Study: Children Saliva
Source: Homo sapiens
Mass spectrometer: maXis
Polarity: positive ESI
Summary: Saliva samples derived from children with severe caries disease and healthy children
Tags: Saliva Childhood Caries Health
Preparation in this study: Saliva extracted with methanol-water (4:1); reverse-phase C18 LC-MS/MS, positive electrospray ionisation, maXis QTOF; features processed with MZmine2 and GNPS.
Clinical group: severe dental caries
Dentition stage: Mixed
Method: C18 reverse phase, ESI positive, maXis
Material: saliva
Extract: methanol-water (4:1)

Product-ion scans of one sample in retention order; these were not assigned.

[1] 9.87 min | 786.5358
```text
> 123.0907 | 16
> 124.0868 | 100
> 125.0806 | 40
> 125.1036 | 9
> 383.1380 | 11
> 439.1982 | 19
> 495.2613 | 32
> 496.2721 | 9
> 551.3303 | 20
> 557.3839 | 8
> 607.3809 | 20
> 608.3916 | 10
> 663.4540 | 54
> 664.4601 | 34
```

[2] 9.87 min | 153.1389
```text
> 112.0831 | 6
> 153.1389 | 100
```

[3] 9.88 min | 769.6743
```text
> 108.0807 | 6
> 109.0743 | 11
> 111.0934 | 10
> 179.0001 | 12
> 180.9761 | 5
> 194.9971 | 9
> 196.9751 | 6
> 197.0114 | 5
> 220.0247 | 8
> 228.9993 | 6
> 267.0960 | 6
> 281.0983 | 5
> 663.4481 | 9
> 769.6683 | 100
```

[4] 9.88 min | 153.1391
```text
> 112.1040 | 5
> 153.1390 | 100
```

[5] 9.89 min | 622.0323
```text
> 184.9664 | 10
> 311.9976 | 11
> 373.9479 | 7
> 374.9644 | 19
> 395.9665 | 12
> 402.2643 | 9
> 403.0137 | 9
> 424.3583 | 7
> 457.9659 | 18
> 478.9580 | 6
> 598.9492 | 4
> 619.4296 | 12
> 620.4168 | 10
> 622.0286 | 100
```

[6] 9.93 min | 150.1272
```text
> 110.0944 | 100
> 133.0822 | 22
> 150.1252 | 71
```

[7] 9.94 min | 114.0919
```text
> 83.0593 | 16
> 114.0915 | 100
```

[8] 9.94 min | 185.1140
```text
> 142.0341 | 8
> 143.0759 | 14
> 143.9596 | 10
> 163.9844 | 9
> 185.1148 | 100
```

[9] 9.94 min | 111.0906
```text
> 100.9494 | 13
> 111.0912 | 100
```

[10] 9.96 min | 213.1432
```text
> 111.0355 | 12
> 111.1131 | 9
> 145.0362 | 12
> 153.1656 | 11
> 154.1715 | 10
> 170.1886 | 3
> 170.2115 | 3
> 171.0877 | 11
> 179.1019 | 8
> 195.1336 | 10
> 197.1076 | 9
> 213.1407 | 100
```

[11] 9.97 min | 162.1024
```text
> 117.9802 | 26
> 132.9740 | 4
> 133.9614 | 22
> 133.9914 | 14
> 149.9652 | 16
> 162.0987 | 100
```

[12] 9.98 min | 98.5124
```text
> 78.9996 | 100
> 81.9366 | 43
> 87.0042 | 54
> 88.0068 | 57
> 97.0077 | 59
```

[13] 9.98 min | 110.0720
```text
> 77.9991 | 34
> 78.9972 | 15
> 87.0035 | 100
> 88.0039 | 29
> 89.0054 | 14
> 90.0051 | 11
> 90.9446 | 9
> 91.0086 | 11
> 96.0082 | 39
> 97.0102 | 42
> 98.0145 | 23
> 99.0126 | 64
> 100.0137 | 17
> 110.0692 | 69
```

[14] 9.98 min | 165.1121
```text
> 84.9632 | 25
> 107.0593 | 21
> 117.9599 | 20
> 119.9745 | 54
> 124.9546 | 23
> 125.0874 | 19
> 125.9882 | 26
> 143.9951 | 21
> 148.0806 | 44
> 149.0730 | 21
> 153.9596 | 22
> 153.9838 | 20
> 155.9753 | 51
> 165.1115 | 100
```

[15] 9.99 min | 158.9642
```text
> 75.9477 | 14
> 96.9708 | 16
> 97.9697 | 75
> 99.9343 | 14
> 106.9908 | 12
> 113.9858 | 12
> 115.9798 | 32
> 117.9576 | 60
> 126.9665 | 13
> 131.9285 | 14
> 131.9772 | 21
> 131.9951 | 15
> 133.9907 | 20
> 141.9587 | 100
```

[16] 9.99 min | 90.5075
```text
> 77.9997 | 8
> 82.0153 | 6
> 83.9990 | 20
> 84.9954 | 9
> 87.0044 | 100
> 88.0044 | 81
```

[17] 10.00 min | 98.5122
```text
> 74.9386 | 4
> 77.9987 | 30
> 78.9958 | 4
> 82.9973 | 5
> 83.9993 | 4
> 87.0038 | 100
> 87.0725 | 4
> 88.0032 | 28
> 89.9656 | 4
> 96.0092 | 20
> 97.0084 | 21
```

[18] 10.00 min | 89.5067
```text
> 77.9990 | 18
> 82.9962 | 15
> 87.0036 | 100
> 88.0035 | 9
```
